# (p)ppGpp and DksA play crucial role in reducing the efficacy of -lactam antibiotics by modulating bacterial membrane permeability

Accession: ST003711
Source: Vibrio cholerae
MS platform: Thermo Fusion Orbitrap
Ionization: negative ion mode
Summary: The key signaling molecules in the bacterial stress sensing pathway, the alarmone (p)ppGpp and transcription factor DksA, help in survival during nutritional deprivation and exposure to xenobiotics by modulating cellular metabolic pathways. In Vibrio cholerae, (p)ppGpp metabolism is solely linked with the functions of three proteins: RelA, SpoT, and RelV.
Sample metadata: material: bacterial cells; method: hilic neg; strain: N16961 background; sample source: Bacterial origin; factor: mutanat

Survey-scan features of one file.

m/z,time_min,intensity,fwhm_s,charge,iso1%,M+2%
212.874,6.97,6.6e3,27,-,-,-
90.936,6.97,6.5e3,28,-,-,-
160.911,6.97,6.1e3,60,-,-,-
682.770,6.97,5.6e3,30,-,-,-
378.885,6.97,5.6e3,16,-,-,-
93.009,6.97,5.5e3,57,-,-,-
320.747,6.97,5.4e3,23,-,-,-
148.061,6.97,5.3e3,60,-,-,-
136.923,6.97,5.0e3,16,-,-,-
236.919,7.00,1.3e4,32,-,-,-
246.814,7.00,1.1e4,34,-,-,-
94.980,7.00,7.5e3,44,-,-,-
416.841,7.00,6.6e3,18,-,-,-
264.843,7.00,6.0e3,30,-,-,-
203.023,7.00,5.2e3,27,-,-,-
223.082,7.00,5.1e3,51,-,-,-
270.859,7.03,4.0e4,34,-,-,-
346.789,7.03,1.4e4,39,-,-,-
228.848,7.03,1.3e4,27,-,-,-
134.926,7.03,1.2e4,25,-,-,-
424.802,7.03,1.1e4,11,-,-,-
180.840,7.03,1.0e4,9,-,-,-
372.813,7.03,8.7e3,14,-,-,-
600.767,7.03,8.3e3,35,-,-,-
542.743,7.03,7.8e3,37,-,-,-
452.836,7.03,7.7e3,32,-,-,-
272.838,7.03,7.3e3,35,-,-,-
362.820,7.03,6.0e3,25,-,-,-
550.814,7.03,5.9e3,30,-,-,-
432.873,7.03,5.7e3,21,-,-,-
221.067,7.03,5.6e3,18,-,-,-
640.720,7.03,4.9e3,9,-,-,-
530.850,7.03,4.8e3,12,-,-,-
227.983,7.03,4.6e3,16,-,-,-
827.268,7.06,4.7e4,7,1,38,-
236.861,7.06,2.8e4,14,-,-,-
334.838,7.06,2.8e4,12,-,-,-
160.949,7.06,2.4e4,16,-,-,-
432.815,7.06,2.2e4,12,-,-,-
370.833,7.06,1.9e4,20,-,-,-
272.856,7.06,1.8e4,34,-,-,-
326.825,7.06,1.7e4,18,-,-,-
526.834,7.06,1.4e4,12,-,-,-
468.810,7.06,1.3e4,14,-,-,-
370.815,7.06,1.2e4,23,-,-,-
468.792,7.06,9.2e3,18,-,-,-
408.771,7.06,8.1e3,9,-,-,-
328.823,7.06,8.0e3,37,-,-,-
336.836,7.06,7.6e3,16,-,-,-
566.769,7.06,6.9e3,14,-,-,-
434.813,7.06,6.4e3,11,-,-,-
434.795,7.06,6.3e3,12,-,-,-
506.748,7.06,6.0e3,11,-,-,-
118.041,7.06,6.0e3,62,-,-,-
568.767,7.06,5.8e3,11,-,-,-
426.800,7.06,5.5e3,18,-,-,-
470.790,7.06,5.4e3,9,-,-,-
522.779,7.06,5.3e3,11,-,-,-
296.882,7.09,4.3e4,12,-,-,-
530.792,7.09,1.9e4,11,-,-,-
224.166,7.09,1.8e4,34,-,-,-
396.858,7.09,1.2e4,11,-,-,-
566.788,7.09,9.6e3,16,-,-,-
532.790,7.09,8.2e3,11,-,-,-
298.881,7.09,8.1e3,16,-,-,-
664.745,7.09,7.1e3,7,-,-,-
396.839,7.09,6.9e3,14,-,-,-
354.820,7.09,6.6e3,14,-,-,-
238.859,7.09,6.0e3,11,-,-,-
286.890,7.12,2.9e4,11,-,-,-
157.009,7.12,2.8e4,9,-,-,-
139.975,7.12,1.9e4,11,-,-,-
118.931,7.12,1.8e4,16,-,-,-
156.470,7.12,1.8e4,9,-,-,-
288.888,7.12,1.2e4,11,-,-,-
282.886,7.12,1.2e4,9,-,-,-
690.789,7.12,1.1e4,7,-,-,-
450.845,7.12,1.0e4,7,-,-,-
336.854,7.12,9.7e3,9,-,-,-
592.812,7.12,9.6e3,7,-,-,-
646.795,7.12,8.6e3,28,-,-,-
144.954,7.12,8.2e3,11,-,-,-
100.964,7.12,8.2e3,7,-,-,-
434.831,7.12,7.9e3,7,-,-,-
370.851,7.12,7.6e3,9,-,-,-
134.944,7.12,6.8e3,44,-,-,-
380.844,7.12,6.6e3,9,-,-,-
280.888,7.14,5.1e4,11,-,-,-
394.859,7.14,4.5e4,11,-,-,-
574.819,7.14,4.3e4,9,-,-,-
688.810,7.14,4.2e4,7,-,-,-
340.928,7.14,4.1e4,7,-,-,-
672.796,7.14,3.8e4,5,-,-,-
452.902,7.14,3.7e4,7,-,-,-
550.879,7.14,3.7e4,7,-,-,-
448.847,7.14,3.6e4,11,-,-,-
476.842,7.14,3.4e4,9,-,-,-
396.894,7.14,3.3e4,7,-,-,-
328.901,7.14,3.2e4,9,-,-,-
604.866,7.14,3.0e4,7,-,-,-
